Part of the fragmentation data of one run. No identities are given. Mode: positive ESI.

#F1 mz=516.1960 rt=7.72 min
516.195 [100] 438.788 [9] 427.315 [8] 366.185 [23] 365.185 [79] 334.126 [7] 304.171 [7] 299.062 [7] 269.972 [9] 257.243 [8] 243.114 [7] 207.988 [7] 207.106 [7] 201.180 [7] 173.130 [15] 137.127 [15] 127.070 [10] 123.116 [7]

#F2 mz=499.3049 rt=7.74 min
499.303 [100] 478.228 [3] 465.386 [3] 455.311 [4] 350.151 [4] 335.213 [8] 330.160 [4] 266.155 [3] 262.119 [6] 239.163 [4] 231.075 [3] 218.117 [3] 214.155 [3] 206.117 [3] 195.116 [4] 173.076 [3] 167.992 [4] 117.066 [3]

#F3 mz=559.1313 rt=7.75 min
559.130 [100] 557.358 [10] 539.395 [13] 527.250 [10] 359.060 [12] 357.070 [18] 356.068 [9] 355.072 [20] 327.011 [9] 301.053 [10] 240.142 [10] 225.040 [21] 224.075 [11] 209.120 [11] 209.031 [9] 203.041 [10] 157.066 [9] 119.087 [11]

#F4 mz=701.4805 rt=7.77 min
701.482 [100] 699.435 [6] 659.294 [7] 659.251 [6] 645.406 [5] 643.940 [5] 643.240 [6] 574.307 [5] 466.226 [5] 402.328 [7] 395.135 [6] 389.302 [5] 384.190 [5] 373.243 [14] 310.282 [8] 287.008 [6] 192.023 [6] 155.150 [8]

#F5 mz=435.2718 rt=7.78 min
435.269 [100] 433.343 [7] 432.961 [9] 432.300 [7] 358.124 [10] 324.150 [12] 323.145 [30] 261.225 [11] 199.177 [12] 185.135 [12] 167.128 [7] 161.133 [12]

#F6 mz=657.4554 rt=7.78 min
657.457 [100] 655.408 [10] 654.400 [4] 561.583 [3] 551.333 [3] 543.302 [5] 538.317 [4] 523.330 [3] 490.972 [4] 393.171 [3] 376.198 [4] 375.088 [3] 363.340 [3] 347.284 [4] 315.183 [3] 249.105 [3] 237.100 [5] 234.847 [3]

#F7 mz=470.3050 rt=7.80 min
414.818 [6] 344.210 [20] 343.207 [39] 337.112 [10] 301.210 [7] 266.246 [6] 266.163 [22] 265.198 [6] 265.155 [100] 256.038 [6] 242.107 [7] 193.126 [6] 187.108 [12] 181.096 [6] 167.992 [6] 140.103 [12] 135.110 [6] 107.047 [7]

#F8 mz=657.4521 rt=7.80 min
657.457 [100] 655.401 [15] 654.361 [11] 637.296 [10] 600.369 [12] 482.238 [10] 453.211 [14] 422.942 [10] 371.166 [8] 328.001 [10] 327.232 [11] 321.182 [15] 310.295 [8] 285.067 [8] 269.214 [11] 268.144 [11] 258.135 [9] 173.124 [10]

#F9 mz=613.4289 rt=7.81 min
613.431 [100] 485.367 [4] 377.220 [5] 332.289 [4] 327.227 [4] 306.046 [5] 293.186 [5] 263.139 [5] 244.131 [4] 215.087 [5] 205.083 [5] 199.106 [7] 190.146 [6] 189.163 [5] 173.134 [6] 164.875 [6] 149.125 [4] 100.114 [7]

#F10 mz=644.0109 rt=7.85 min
642.435 [24] 642.372 [7] 641.939 [100] 641.436 [94] 640.295 [7] 620.062 [7] 618.057 [7] 525.185 [8] 523.441 [6] 368.210 [7] 342.256 [7] 323.007 [7] 249.153 [9] 231.183 [8] 179.046 [9] 131.049 [8] 121.010 [7] 111.084 [9]

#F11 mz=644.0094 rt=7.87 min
642.436 [14] 641.942 [100] 641.435 [82] 641.349 [8] 640.953 [6] 601.007 [6] 489.211 [8] 357.126 [6] 351.194 [6] 306.273 [7] 299.186 [6] 254.941 [6] 248.243 [7] 247.140 [6] 222.160 [7] 193.095 [8] 188.115 [8] 117.068 [8]

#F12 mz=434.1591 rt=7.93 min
434.163 [29] 379.090 [4] 378.096 [29] 358.134 [3] 317.082 [3] 316.076 [11] 262.010 [4] 260.017 [9] 237.130 [4] 194.130 [3] 187.022 [4] 167.973 [3] 167.088 [3] 166.986 [4] 149.095 [4] 121.092 [4] 120.086 [13] 119.084 [100]

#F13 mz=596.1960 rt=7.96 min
596.192 [34] 540.155 [11] 522.395 [10] 451.298 [10] 446.096 [17] 383.221 [13] 311.157 [12] 297.161 [11] 291.154 [12] 270.160 [11] 265.152 [12] 249.143 [12] 223.142 [24] 192.093 [11] 191.142 [100] 187.147 [15] 179.096 [10] 177.093 [10]

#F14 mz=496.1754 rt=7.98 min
496.175 [42] 494.280 [4] 418.131 [11] 395.221 [4] 380.091 [5] 379.104 [3] 378.096 [32] 364.076 [4] 316.175 [3] 300.050 [5] 248.105 [4] 167.991 [13] 167.053 [3] 127.070 [4] 120.089 [7] 119.084 [100] 116.057 [4] 103.050 [3]

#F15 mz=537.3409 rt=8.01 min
537.348 [100] 535.321 [38] 517.428 [18] 514.407 [15] 478.322 [28] 477.338 [14] 477.309 [18] 440.336 [14] 426.210 [16] 341.167 [14] 293.171 [19] 257.091 [16] 256.268 [18] 254.134 [15] 213.077 [70] 195.066 [25] 167.077 [17] 121.063 [16]

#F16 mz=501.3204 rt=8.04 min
501.313 [100] 463.294 [6] 453.359 [6] 402.225 [6] 384.094 [6] 357.146 [6] 356.979 [7] 248.145 [6] 247.086 [11] 245.074 [5] 231.115 [10] 226.136 [9] 177.083 [6] 167.985 [5] 153.070 [8] 137.005 [6] 135.024 [10] 134.981 [9]

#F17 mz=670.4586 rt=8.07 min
670.452 [100] 668.576 [7] 667.573 [13] 622.039 [17] 582.980 [6] 552.345 [10] 447.320 [6] 389.263 [8] 363.249 [7] 362.337 [7] 347.227 [8] 332.211 [5] 312.166 [8] 311.127 [6] 258.149 [6] 249.119 [8] 245.932 [8] 175.146 [6]

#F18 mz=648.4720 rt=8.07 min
645.441 [69] 590.432 [77] 590.380 [43] 569.409 [54] 568.416 [100] 549.486 [67] 508.375 [47] 381.299 [47] 367.262 [41] 363.253 [43] 335.212 [62] 309.236 [42] 277.245 [42] 175.133 [69] 172.113 [54] 140.065 [41] 139.113 [40] 115.075 [62]

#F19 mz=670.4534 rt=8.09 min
670.457 [100] 668.560 [12] 668.408 [9] 667.461 [10] 622.807 [9] 622.058 [12] 551.501 [9] 533.276 [13] 506.338 [9] 365.136 [8] 362.342 [34] 359.294 [10] 335.164 [8] 311.311 [15] 310.312 [52] 204.085 [9] 147.111 [9] 101.068 [10]

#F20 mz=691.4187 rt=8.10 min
691.419 [100] 689.316 [4] 632.462 [4] 629.429 [5] 622.035 [5] 595.961 [6] 549.492 [11] 487.295 [4] 418.189 [5] 386.359 [5] 384.325 [36] 379.304 [4] 378.314 [4] 293.160 [6] 273.086 [4] 263.304 [6] 205.120 [6] 146.098 [4]

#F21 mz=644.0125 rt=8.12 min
644.009 [15] 622.427 [15] 545.312 [18] 535.267 [14] 532.298 [13] 469.234 [14] 428.235 [15] 371.239 [14] 333.290 [34] 332.290 [100] 331.679 [19] 311.307 [13] 289.094 [17] 267.088 [22] 244.131 [18] 193.078 [14] 178.032 [16] 171.017 [13]

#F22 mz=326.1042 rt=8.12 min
324.321 [11] 285.146 [9] 282.216 [12] 271.138 [12] 256.263 [7] 243.249 [7] 242.246 [32] 241.079 [12] 230.160 [7] 201.963 [5] 200.971 [14] 199.965 [100] 181.136 [8] 177.127 [8] 168.973 [12] 166.982 [20] 165.975 [19] 155.062 [9]

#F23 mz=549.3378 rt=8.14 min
549.344 [66] 547.383 [17] 491.329 [32] 489.319 [30] 455.291 [19] 437.214 [35] 379.206 [19] 377.185 [45] 327.201 [19] 280.166 [18] 253.192 [19] 201.070 [19] 186.077 [17] 185.084 [100] 181.090 [20] 168.075 [18] 167.071 [44] 165.050 [17]

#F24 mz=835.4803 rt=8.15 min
835.486 [100] 688.432 [8] 667.262 [6] 664.281 [7] 607.303 [6] 604.351 [7] 568.197 [6] 473.284 [9] 425.063 [5] 413.275 [8] 368.182 [7] 349.058 [8] 320.249 [6] 285.038 [7] 206.021 [6] 203.031 [8] 185.028 [5] 168.065 [10]

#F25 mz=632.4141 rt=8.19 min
632.407 [100] 629.270 [11] 617.756 [11] 573.392 [24] 572.388 [35] 520.205 [10] 460.254 [14] 377.180 [9] 308.145 [21] 293.173 [18] 266.131 [22] 263.139 [10] 244.136 [10] 234.149 [16] 216.139 [11] 211.094 [16] 140.144 [10] 124.069 [11]

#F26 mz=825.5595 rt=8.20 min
509.290 [16] 492.288 [10] 491.285 [28] 473.279 [37] 466.256 [25] 448.243 [16] 430.234 [23] 351.268 [18] 350.268 [100] 308.258 [15] 249.062 [55] 242.045 [10] 206.020 [51] 184.034 [42] 166.024 [16] 151.084 [21] 142.022 [18] 126.053 [19]

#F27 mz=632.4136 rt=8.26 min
632.417 [100] 630.389 [24] 477.320 [20] 460.276 [17] 391.274 [16] 362.019 [15] 357.081 [15] 355.074 [22] 343.023 [18] 312.176 [15] 294.282 [15] 293.168 [18] 272.202 [15] 266.133 [35] 249.121 [14] 248.127 [64] 237.152 [24] 162.135 [14]

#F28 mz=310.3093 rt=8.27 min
310.307 [100] 256.256 [12] 244.079 [11] 212.230 [20] 211.083 [18] 201.222 [17] 200.194 [27] 191.183 [20] 170.150 [26] 168.997 [11] 167.987 [15] 156.132 [21] 141.064 [12] 135.045 [18] 131.082 [16] 130.155 [11] 119.081 [13] 114.096 [19]

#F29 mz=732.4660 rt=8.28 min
732.464 [100] 730.433 [12] 673.438 [19] 672.448 [28] 671.463 [12] 591.481 [9] 589.512 [13] 573.487 [24] 502.355 [9] 330.097 [9] 307.171 [13] 306.166 [34] 288.159 [13] 270.102 [9] 260.164 [30] 137.137 [10] 131.081 [11] 121.059 [10]

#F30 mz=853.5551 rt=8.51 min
327.102 [33] 309.087 [38] 292.073 [19] 291.073 [42] 284.053 [20] 266.039 [32] 266.009 [15] 249.065 [46] 248.029 [46] 232.030 [13] 206.017 [16] 193.097 [38] 184.035 [41] 168.064 [100] 166.024 [24] 151.080 [13] 142.028 [20] 126.054 [26]

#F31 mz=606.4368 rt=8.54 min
606.437 [58] 554.219 [14] 494.312 [18] 435.288 [19] 434.284 [30] 356.110 [23] 336.177 [52] 322.167 [41] 304.157 [16] 295.201 [100] 277.162 [21] 276.157 [78] 258.145 [32] 217.155 [15] 217.124 [37] 190.124 [28] 189.125 [47] 133.097 [21]

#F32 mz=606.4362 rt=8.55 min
606.438 [57] 494.315 [9] 434.284 [35] 364.178 [10] 356.113 [11] 337.180 [17] 336.179 [58] 322.164 [56] 295.205 [75] 277.165 [13] 276.160 [100] 258.148 [59] 235.132 [30] 217.122 [47] 207.136 [14] 189.124 [13] 177.086 [11] 149.095 [12]

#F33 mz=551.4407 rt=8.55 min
467.385 [31] 437.109 [18] 434.252 [23] 377.184 [13] 355.254 [89] 337.245 [39] 312.268 [13] 309.248 [18] 299.880 [14] 282.276 [15] 243.128 [47] 226.126 [20] 225.121 [100] 207.164 [14] 198.115 [13] 179.111 [24] 151.118 [27] 119.050 [13]

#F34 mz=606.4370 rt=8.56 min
606.433 [20] 494.311 [23] 435.287 [16] 434.287 [34] 364.174 [25] 336.180 [67] 323.165 [23] 322.164 [57] 295.208 [15] 294.164 [24] 277.161 [24] 276.158 [100] 259.148 [22] 258.146 [58] 235.129 [34] 217.122 [38] 207.139 [14] 190.122 [29]

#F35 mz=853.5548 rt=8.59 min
851.514 [17] 791.498 [14] 327.081 [17] 309.086 [14] 291.076 [63] 284.052 [46] 249.065 [30] 249.042 [13] 248.029 [34] 193.983 [14] 191.937 [12] 184.036 [57] 183.923 [13] 168.065 [100] 163.153 [13] 150.053 [13] 142.019 [12] 107.030 [13]

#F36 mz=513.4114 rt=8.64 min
513.413 [100] 469.302 [5] 467.348 [9] 426.805 [6] 412.178 [5] 356.132 [7] 345.128 [7] 293.182 [6] 285.823 [6] 265.202 [5] 255.892 [9] 223.119 [6] 217.083 [6] 215.145 [10] 184.104 [6] 173.131 [7] 161.092 [7] 159.026 [7]

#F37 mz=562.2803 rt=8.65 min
562.279 [13] 506.226 [2] 396.298 [2] 395.292 [6] 357.114 [1] 356.113 [8] 339.238 [2] 337.241 [1] 283.168 [2] 248.210 [15] 247.205 [100] 234.156 [1] 233.189 [2] 233.152 [7] 231.175 [2] 192.139 [2] 191.140 [4] 189.125 [6]

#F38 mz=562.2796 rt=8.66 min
562.277 [30] 560.424 [7] 559.432 [7] 506.348 [7] 396.294 [8] 395.288 [10] 375.247 [7] 356.113 [32] 353.010 [6] 255.173 [8] 253.199 [8] 248.208 [30] 247.205 [100] 247.115 [6] 234.156 [10] 231.209 [8] 175.127 [7] 123.099 [8]

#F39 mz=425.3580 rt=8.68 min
425.360 [100] 423.328 [11] 409.317 [12] 369.267 [10] 358.279 [10] 341.319 [19] 338.216 [11] 305.285 [15] 304.783 [12] 299.029 [8] 233.158 [9] 225.123 [8] 177.086 [11] 159.115 [13] 156.040 [16] 139.061 [16] 126.137 [19] 109.100 [15]

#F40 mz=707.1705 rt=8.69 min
707.171 [100] 705.485 [18] 705.435 [11] 579.368 [27] 541.367 [9] 524.937 [7] 454.223 [8] 453.216 [40] 359.026 [8] 357.163 [8] 356.107 [8] 356.071 [9] 355.069 [16] 328.073 [10] 327.079 [12] 299.057 [9] 285.005 [8] 239.123 [8]

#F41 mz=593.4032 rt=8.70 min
591.386 [100] 533.374 [15] 531.367 [18] 482.275 [15] 481.286 [18] 480.280 [15] 479.265 [48] 419.241 [16] 303.276 [14] 254.188 [14] 229.071 [19] 213.077 [40] 211.062 [12] 167.072 [22] 165.053 [29] 152.150 [14] 133.099 [16] 109.094 [15]

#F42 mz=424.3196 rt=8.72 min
424.321 [100] 409.297 [11] 387.295 [4] 369.252 [6] 368.254 [17] 351.259 [5] 313.198 [11] 312.194 [7] 258.125 [4] 255.110 [4] 220.149 [4] 198.181 [4] 177.084 [5] 169.105 [6] 137.127 [5] 133.046 [5] 130.157 [6] 121.076 [7]

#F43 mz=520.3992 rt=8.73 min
520.397 [54] 408.273 [15] 362.269 [7] 297.145 [5] 296.146 [22] 279.138 [7] 278.135 [20] 251.144 [19] 250.142 [100] 236.128 [5] 232.132 [13] 209.114 [5] 208.131 [4] 192.109 [6] 191.104 [27] 190.122 [10] 163.113 [4] 149.094 [22]

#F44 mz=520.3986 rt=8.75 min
520.398 [47] 408.274 [8] 362.276 [4] 296.148 [23] 279.137 [4] 278.136 [20] 251.148 [15] 250.143 [100] 232.139 [6] 209.120 [11] 208.132 [4] 192.113 [4] 191.105 [26] 190.118 [15] 163.074 [6] 149.094 [10] 133.103 [4] 131.088 [4]

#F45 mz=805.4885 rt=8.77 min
676.352 [6] 675.357 [10] 619.292 [25] 583.355 [7] 581.243 [8] 564.225 [9] 563.238 [9] 528.308 [24] 527.300 [56] 473.248 [8] 472.244 [19] 471.239 [100] 416.180 [21] 415.175 [87] 323.181 [7] 309.131 [9] 164.113 [7] 163.110 [18]

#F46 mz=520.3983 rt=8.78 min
520.398 [25] 409.276 [6] 408.274 [9] 297.150 [3] 296.149 [15] 278.137 [27] 251.145 [19] 250.142 [100] 237.113 [3] 232.132 [10] 209.116 [7] 208.064 [3] 192.108 [3] 191.107 [20] 190.121 [8] 181.123 [5] 150.098 [3] 149.094 [9]

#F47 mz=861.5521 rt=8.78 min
731.414 [15] 675.341 [15] 620.287 [10] 619.284 [27] 583.367 [8] 582.259 [6] 581.246 [14] 563.226 [24] 529.302 [6] 528.303 [28] 527.299 [73] 473.241 [8] 472.241 [32] 471.239 [100] 417.175 [6] 416.182 [15] 415.172 [99] 163.108 [12]

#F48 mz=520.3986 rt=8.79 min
520.395 [12] 408.271 [18] 349.237 [11] 296.148 [44] 278.136 [30] 251.146 [16] 250.142 [100] 232.131 [18] 225.037 [10] 209.116 [11] 208.130 [13] 198.123 [9] 191.128 [11] 191.102 [29] 190.129 [18] 163.108 [11] 157.921 [10] 149.094 [15]

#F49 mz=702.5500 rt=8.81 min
579.354 [31] 536.165 [23] 453.219 [35] 387.297 [23] 386.281 [32] 368.279 [32] 367.373 [28] 366.370 [100] 340.355 [18] 338.343 [64] 320.256 [64] 309.261 [28] 308.262 [45] 284.299 [33] 267.084 [32] 249.075 [24] 144.065 [33] 126.053 [24]

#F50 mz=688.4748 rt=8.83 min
688.472 [100] 686.458 [10] 629.470 [12] 628.451 [24] 626.445 [4] 577.354 [3] 576.353 [12] 572.407 [4] 516.332 [12] 366.376 [5] 308.146 [12] 290.139 [7] 288.108 [3] 272.118 [4] 263.145 [4] 262.124 [4] 244.127 [6] 117.044 [3]

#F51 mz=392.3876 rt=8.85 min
392.384 [100] 310.305 [17] 293.281 [6] 275.271 [10] 205.187 [4] 198.191 [7] 167.137 [6] 163.147 [5] 149.135 [6] 149.020 [10] 142.120 [5] 139.109 [7] 137.036 [10] 123.119 [6] 121.098 [11] 100.072 [6] 97.103 [7] 95.085 [12]

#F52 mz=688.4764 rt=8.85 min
688.474 [100] 686.464 [12] 632.453 [5] 629.454 [11] 628.450 [26] 626.445 [9] 576.343 [9] 574.331 [8] 572.395 [7] 516.331 [17] 386.231 [6] 308.145 [6] 290.134 [6] 265.177 [7] 244.132 [12] 200.100 [6] 160.122 [5] 115.056 [9]

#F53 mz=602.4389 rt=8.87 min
602.445 [100] 600.424 [29] 558.008 [2] 492.318 [3] 491.319 [8] 490.317 [22] 488.306 [11] 470.250 [2] 416.244 [7] 378.187 [8] 376.164 [3] 272.165 [2] 250.157 [2] 248.116 [2] 214.986 [2] 164.151 [2] 139.080 [3] 133.101 [4]

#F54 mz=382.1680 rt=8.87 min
340.378 [3] 301.232 [3] 299.310 [2] 255.082 [3] 201.960 [11] 201.921 [2] 200.968 [5] 200.027 [3] 199.963 [100] 181.137 [2] 168.978 [2] 167.978 [4] 166.984 [18] 165.976 [27] 165.935 [3] 143.086 [3] 123.081 [3] 97.100 [4]

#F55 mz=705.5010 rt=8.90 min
705.491 [48] 703.592 [19] 703.511 [16] 703.468 [29] 580.346 [27] 579.358 [80] 575.397 [20] 453.224 [100] 367.373 [18] 366.383 [27] 327.093 [26] 300.258 [21] 256.078 [19] 244.110 [17] 175.146 [17] 158.056 [19] 145.096 [20] 131.083 [16]

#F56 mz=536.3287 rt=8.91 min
534.392 [17] 534.335 [34] 497.283 [47] 426.802 [24] 421.230 [34] 393.332 [20] 366.161 [27] 365.169 [100] 318.793 [25] 312.105 [21] 309.106 [92] 299.301 [31] 291.798 [35] 282.284 [30] 254.043 [19] 253.041 [71] 251.034 [18] 143.081 [23]

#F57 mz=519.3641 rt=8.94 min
519.364 [100] 516.367 [12] 461.369 [16] 408.235 [25] 363.169 [36] 346.083 [12] 336.251 [11] 307.106 [26] 225.031 [18] 215.085 [11] 204.130 [11] 201.163 [12] 187.999 [11] 175.148 [19] 174.995 [12] 167.990 [18] 123.119 [21] 109.101 [23]

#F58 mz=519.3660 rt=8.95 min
519.365 [100] 517.461 [10] 517.374 [11] 468.209 [9] 465.299 [6] 450.332 [10] 381.188 [8] 363.182 [13] 307.102 [20] 280.855 [9] 251.046 [13] 250.143 [11] 244.173 [8] 237.110 [8] 235.860 [9] 200.114 [8] 180.077 [9] 179.134 [7]

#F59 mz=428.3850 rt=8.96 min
428.382 [100] 426.324 [10] 369.105 [11] 367.380 [9] 346.309 [20] 259.147 [10] 244.209 [8] 231.214 [9] 219.205 [13] 217.193 [19] 211.128 [15] 179.138 [9] 173.082 [13] 163.148 [9] 138.046 [8] 118.972 [10] 109.099 [14] 107.083 [14]

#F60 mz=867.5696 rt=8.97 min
815.568 [10] 786.007 [12] 327.093 [37] 309.075 [14] 291.071 [22] 284.050 [28] 273.055 [17] 266.039 [25] 250.070 [11] 249.078 [11] 248.029 [16] 193.097 [24] 184.035 [25] 168.063 [100] 166.032 [10] 151.082 [11] 142.022 [9] 126.053 [27]

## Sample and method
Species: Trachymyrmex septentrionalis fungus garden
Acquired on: maXis
Latitude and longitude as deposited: 34.58 N, 78.45 W
Method: reverse phase C18, ESI positive, maXis Q-TOF
Material: fungus garden
Extract: dichloromethane-methanol 2:1
Study: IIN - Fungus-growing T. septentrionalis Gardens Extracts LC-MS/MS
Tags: Trachymyrmex septentrionalis, Fungus-growing ants
